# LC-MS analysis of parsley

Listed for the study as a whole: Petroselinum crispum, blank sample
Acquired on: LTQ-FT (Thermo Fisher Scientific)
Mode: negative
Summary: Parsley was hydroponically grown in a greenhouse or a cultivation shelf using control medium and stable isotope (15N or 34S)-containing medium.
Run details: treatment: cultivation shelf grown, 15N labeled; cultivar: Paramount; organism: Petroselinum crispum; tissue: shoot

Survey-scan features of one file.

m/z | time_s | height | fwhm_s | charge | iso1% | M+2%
1381.8878 | 2742 | 4.3e4 | 34 | - | - | -
869.7211 | 2742 | 3.6e4 | 30 | - | - | -
415.1972 | 2742 | 3.2e4 | 13 | - | - | -
368.5172 | 2742 | 3.0e4 | 24 | - | - | -
564.7202 | 2742 | 2.9e4 | 58 | - | - | -
502.5200 | 2742 | 2.7e4 | 36 | - | - | -
425.2074 | 2742 | 2.6e4 | 21 | - | - | -
325.1605 | 2742 | 2.5e4 | 30 | - | - | -
1053.3018 | 2742 | 2.3e4 | 17 | 2 | 124 | -
415.1609 | 2742 | 2.3e4 | 13 | - | - | -
1059.2835 | 2744 | 1.1e5 | 17 | 2 | 117 | -
341.1240 | 2744 | 7.5e4 | 15 | 1 | 20 | -
843.2940 | 2744 | 4.4e4 | 17 | 1 | 48 | -
1051.3327 | 2744 | 4.0e4 | 19 | 1 | 65 | -
905.2733 | 2744 | 3.4e4 | 15 | - | - | -
713.2606 | 2744 | 2.4e4 | 17 | - | - | -
480.8161 | 2744 | 2.3e4 | 64 | - | - | -
487.1819 | 2744 | 2.1e4 | 20 | - | - | -
769.2561 | 2746 | 7.9e4 | 15 | 1 | 33 | -
1341.3584 | 2746 | 5.5e4 | 15 | 2 | 136 | -
614.1931 | 2746 | 4.8e4 | 38 | - | - | -
427.1244 | 2746 | 4.5e4 | 16 | - | - | -
999.2406 | 2746 | 2.1e4 | 14 | - | - | -
831.2938 | 2748 | 1.2e5 | 12 | 1 | 40 | -
1173.3669 | 2748 | 5.9e4 | 19 | 1 | 43 | -
489.1979 | 2750 | 8.3e4 | 16 | 1 | 23 | -
609.2187 | 2750 | 4.2e4 | 14 | - | - | -
801.2620 | 2750 | 2.2e4 | 16 | - | - | -
1161.3309 | 2752 | 9.9e4 | 11 | 1 | 72 | 24
427.1250 | 2752 | 4.8e4 | 18 | - | - | -
1261.4175 | 2752 | 4.1e4 | 27 | 1 | 76 | 25
611.1983 | 2752 | 3.7e4 | 14 | 1 | 30 | -
1025.3150 | 2752 | 3.5e4 | 12 | - | - | -
999.7436 | 2752 | 2.7e4 | 11 | - | - | -
871.3244 | 2752 | 2.7e4 | 7 | - | - | -
983.3434 | 2752 | 2.6e4 | 20 | - | - | -
971.3426 | 2754 | 4.2e4 | 18 | 1 | 40 | -
847.2339 | 2754 | 2.8e4 | 12 | 1 | 46 | -
897.2686 | 2756 | 4.8e4 | 16 | 1 | 47 | -
851.2261 | 2756 | 4.1e4 | 12 | 1 | 39 | -
901.2063 | 2756 | 3.9e4 | 14 | 1 | 47 | -
827.2052 | 2756 | 3.6e4 | 14 | 1 | 50 | -
1125.4001 | 2756 | 2.3e4 | 12 | - | - | -
513.2555 | 2756 | 2.3e4 | 18 | - | - | -
727.3755 | 2756 | 2.3e4 | 20 | - | - | -
769.3865 | 2758 | 8.2e4 | 40 | 1 | 41 | 10
781.1834 | 2758 | 3.6e4 | 20 | 1 | 32 | -
499.2189 | 2758 | 3.2e4 | 14 | - | - | -
549.2192 | 2758 | 2.0e4 | 14 | - | - | -
591.2658 | 2760 | 8.3e4 | 15 | 1 | 29 | -
899.2846 | 2760 | 8.1e4 | 16 | 1 | 45 | -
767.3711 | 2760 | 6.0e4 | 26 | - | - | -
1142.2977 | 2760 | 3.9e4 | 10 | 2 | 111 | -
1155.4161 | 2760 | 2.1e4 | 10 | 1 | 44 | -
860.2206 | 2762 | 6.5e4 | 18 | 2 | 86 | -
367.1035 | 2762 | 3.3e4 | 24 | - | - | -
803.2617 | 2762 | 3.1e4 | 15 | 1 | 32 | -
552.7778 | 2762 | 2.2e4 | 28 | - | - | -
1107.3216 | 2762 | 2.1e4 | 11 | 1 | 48 | -
1021.2850 | 2764 | 1.1e5 | 18 | 1 | 48 | 14
881.2363 | 2764 | 8.4e4 | 18 | 1 | 45 | 12
543.1723 | 2764 | 7.6e4 | 13 | 1 | 26 | -
695.2497 | 2764 | 6.3e4 | 18 | 1 | 41 | -
1157.8040 | 2764 | 4.0e4 | 18 | 1 | 39 | -
1291.4263 | 2766 | 5.3e4 | 13 | 1 | 75 | 28
1005.2529 | 2766 | 4.5e4 | 18 | 1 | 44 | -
1137.3332 | 2766 | 3.6e4 | 13 | - | - | -
939.2783 | 2766 | 2.9e4 | 19 | 1 | 41 | -
696.2680 | 2766 | 2.7e4 | 21 | - | - | -
1041.2546 | 2766 | 2.5e4 | 11 | 1 | 45 | -
853.3721 | 2766 | 2.4e4 | 18 | - | - | -
1013.3541 | 2766 | 2.3e4 | 16 | - | - | -
703.2818 | 2766 | 2.2e4 | 16 | - | - | -
631.2816 | 2766 | 2.1e4 | 9 | - | - | -
642.1645 | 2768 | 3.1e4 | 16 | - | - | -
639.1367 | 2768 | 3.0e4 | 20 | 1 | 61 | -
1233.2605 | 2768 | 2.9e4 | 12 | 1 | 46 | -
1095.3222 | 2771 | 4.0e4 | 14 | 1 | 66 | -
728.1758 | 2771 | 3.8e4 | 14 | 1 | 22 | -
1172.3092 | 2771 | 3.6e4 | 14 | 2 | 111 | -
697.3649 | 2773 | 6.2e4 | 19 | 1 | 39 | -
933.2680 | 2775 | 6.7e4 | 24 | 1 | 39 | -
605.1880 | 2775 | 3.5e4 | 17 | 1 | 35 | -
419.1921 | 2775 | 2.2e4 | 32 | - | - | -
901.2057 | 2780 | 5.0e4 | 14 | 1 | 47 | -
695.3492 | 2780 | 4.7e4 | 17 | 1 | 40 | -
455.2133 | 2780 | 3.7e4 | 12 | 1 | 28 | -
453.1977 | 2780 | 2.2e4 | 12 | - | - | -
623.3283 | 2780 | 2.1e4 | 54 | 1 | 40 | -
489.1978 | 2782 | 6.1e4 | 16 | 1 | 21 | -
979.3104 | 2782 | 3.1e4 | 14 | - | - | -
931.2149 | 2782 | 2.2e4 | 10 | - | - | -
665.1356 | 2783 | 5.2e4 | 10 | 1 | 29 | -
417.1768 | 2783 | 3.9e4 | 21 | - | - | -
695.1466 | 2783 | 3.7e4 | 12 | 1 | 35 | -
811.1944 | 2783 | 3.6e4 | 12 | 1 | 30 | -
325.0387 | 2785 | 3.7e4 | 23 | 1 | 16 | -
949.2629 | 2785 | 3.1e4 | 31 | - | - | -
1259.2964 | 2785 | 2.3e4 | 12 | 1 | 69 | -
979.2747 | 2787 | 6.9e4 | 24 | 1 | 53 | 15
1289.3069 | 2787 | 3.4e4 | 11 | 1 | 64 | -
1009.3210 | 2789 | 1.1e5 | 21 | 1 | 51 | -
841.4087 | 2792 | 6.3e4 | 24 | 1 | 37 | -
987.3371 | 2792 | 3.2e4 | 23 | - | - | -
614.1752 | 2792 | 2.8e4 | 17 | - | - | -
552.7580 | 2792 | 2.4e4 | 17 | - | - | -
1470.3884 | 2792 | 2.2e4 | 17 | - | - | -
565.3232 | 2794 | 4.8e4 | 17 | - | - | -
1067.3646 | 2794 | 4.7e4 | 19 | - | - | -
1223.2878 | 2794 | 4.0e4 | 21 | 1 | 49 | 43
1484.3910 | 2794 | 3.3e4 | 17 | 2 | 170 | -
466.1999 | 2794 | 2.7e4 | 15 | - | - | -
657.1408 | 2794 | 2.5e4 | 19 | - | - | -
1187.2633 | 2796 | 7.4e4 | 21 | 1 | 53 | 27
607.3338 | 2796 | 5.4e4 | 17 | 1 | 39 | -
1233.2612 | 2796 | 5.3e4 | 17 | 1 | 55 | -
690.9523 | 2796 | 2.9e4 | 46 | - | - | -
639.1363 | 2798 | 3.9e4 | 23 | - | - | -
593.1375 | 2798 | 3.6e4 | 21 | 1 | 37 | -
629.1275 | 2798 | 3.6e4 | 27 | 1 | 29 | 42
1201.4951 | 2798 | 2.6e4 | 15 | 1 | 73 | -
1188.2395 | 2798 | 2.5e4 | 19 | 1 | 47 | -
552.7794 | 2800 | 2.4e4 | 17 | - | - | -
893.4029 | 2802 | 2.4e4 | 10 | - | - | -
1068.3683 | 2802 | 2.1e4 | 19 | - | - | -
877.4079 | 2804 | 1.2e5 | 12 | - | - | -
417.2131 | 2804 | 8.7e4 | 14 | 1 | 27 | -
1085.3733 | 2804 | 8.5e4 | 12 | 1 | 51 | -
459.2236 | 2804 | 6.1e4 | 29 | 1 | 29 | -
1207.3742 | 2804 | 4.7e4 | 16 | 1 | 60 | -
911.4145 | 2804 | 4.2e4 | 12 | 1 | 56 | -
1061.3745 | 2804 | 4.2e4 | 12 | 1 | 52 | -
633.1823 | 2804 | 3.7e4 | 21 | 1 | 24 | -
567.3388 | 2804 | 3.7e4 | 18 | 1 | 23 | -
985.3210 | 2804 | 3.4e4 | 18 | 1 | 44 | -
1041.2539 | 2804 | 3.1e4 | 12 | 1 | 56 | -
553.2140 | 2804 | 3.0e4 | 12 | - | - | -
455.2134 | 2804 | 2.8e4 | 24 | - | - | -
783.3655 | 2804 | 2.2e4 | 39 | - | - | -
768.3744 | 2804 | 2.2e4 | 24 | - | - | -
552.7691 | 2804 | 2.2e4 | 21 | - | - | -
491.2134 | 2806 | 9.4e4 | 20 | 1 | 20 | -
835.3608 | 2806 | 2.7e4 | 12 | - | - | -
887.4130 | 2806 | 2.6e4 | 8 | - | - | -
1127.2551 | 2808 | 6.4e4 | 14 | 1 | 56 | 20
927.4085 | 2808 | 3.8e4 | 18 | 1 | 59 | -
571.2611 | 2808 | 3.5e4 | 14 | - | - | -
1069.2853 | 2808 | 2.6e4 | 20 | 1 | 68 | -
1021.3569 | 2808 | 2.2e4 | 23 | - | - | -
533.1877 | 2808 | 2.2e4 | 12 | - | - | -
837.3776 | 2808 | 2.1e4 | 16 | 1 | 53 | -
855.3877 | 2810 | 9.3e4 | 12 | 1 | 42 | -
533.0939 | 2810 | 7.5e4 | 14 | 1 | 26 | -
467.2135 | 2810 | 6.7e4 | 25 | 1 | 19 | -
1011.3373 | 2810 | 4.4e4 | 37 | 1 | 61 | -
791.2772 | 2810 | 3.4e4 | 14 | - | - | -
489.1979 | 2812 | 4.8e4 | 23 | 1 | 21 | -
489.1039 | 2812 | 4.0e4 | 12 | 1 | 25 | -
801.4131 | 2812 | 3.1e4 | 14 | 1 | 37 | -
1069.3428 | 2812 | 2.5e4 | 12 | 1 | 53 | -
613.2711 | 2814 | 2.3e4 | 16 | - | - | -
1214.2946 | 2816 | 4.6e4 | 19 | - | - | -
547.2763 | 2816 | 2.8e4 | 16 | 1 | 24 | -
593.2815 | 2818 | 8.1e4 | 19 | 1 | 35 | -
735.2139 | 2818 | 5.1e4 | 16 | 1 | 38 | -
1067.3273 | 2818 | 4.2e4 | 14 | 1 | 41 | -
545.1304 | 2818 | 3.8e4 | 17 | - | - | -
589.2504 | 2818 | 3.0e4 | 19 | 1 | 31 | -
457.2080 | 2818 | 2.9e4 | 29 | - | - | -
669.2402 | 2818 | 2.2e4 | 14 | 1 | 51 | -
475.1246 | 2818 | 2.1e4 | 20 | - | - | -
1107.3586 | 2820 | 5.2e4 | 14 | 1 | 61 | 16
573.1829 | 2820 | 5.1e4 | 21 | 1 | 31 | -
599.2561 | 2820 | 3.4e4 | 12 | 1 | 26 | -
1197.4275 | 2820 | 2.2e4 | 12 | 1 | 60 | -
1213.2912 | 2823 | 7.2e4 | 21 | - | - | -
677.2658 | 2823 | 4.3e4 | 17 | 1 | 32 | -
690.9343 | 2823 | 2.3e4 | 17 | - | - | -
1097.3372 | 2825 | 3.9e4 | 13 | 1 | 58 | -
1099.2231 | 2825 | 3.7e4 | 15 | 1 | 63 | -
885.2305 | 2825 | 2.5e4 | 13 | 1 | 33 | -
1215.2977 | 2825 | 2.1e4 | 17 | - | - | -
665.2391 | 2827 | 1.2e5 | 17 | 1 | 37 | 9
577.2869 | 2827 | 8.8e4 | 25 | 1 | 33 | -
477.1039 | 2827 | 3.9e4 | 30 | 1 | 38 | -
1025.2837 | 2827 | 2.2e4 | 13 | - | - | -
497.1665 | 2829 | 3.9e4 | 17 | 1 | 28 | -
679.3542 | 2829 | 3.3e4 | 24 | 1 | 27 | -
633.1823 | 2833 | 7.0e4 | 14 | 1 | 26 | -
979.3104 | 2833 | 4.6e4 | 18 | 1 | 45 | -
569.3542 | 2833 | 4.3e4 | 16 | 1 | 36 | -
375.1345 | 2833 | 2.9e4 | 16 | 1 | 30 | -
1009.3203 | 2833 | 2.8e4 | 14 | 1 | 52 | -
415.1609 | 2835 | 7.3e4 | 16 | 1 | 18 | -
1065.3110 | 2835 | 4.6e4 | 22 | - | - | -
791.3032 | 2835 | 3.1e4 | 12 | 1 | 30 | -
665.1359 | 2835 | 2.8e4 | 30 | 1 | 29 | -
583.1668 | 2835 | 2.5e4 | 14 | - | - | -
831.3294 | 2837 | 8.6e4 | 12 | 1 | 40 | -
571.2610 | 2837 | 6.4e4 | 35 | 1 | 26 | -
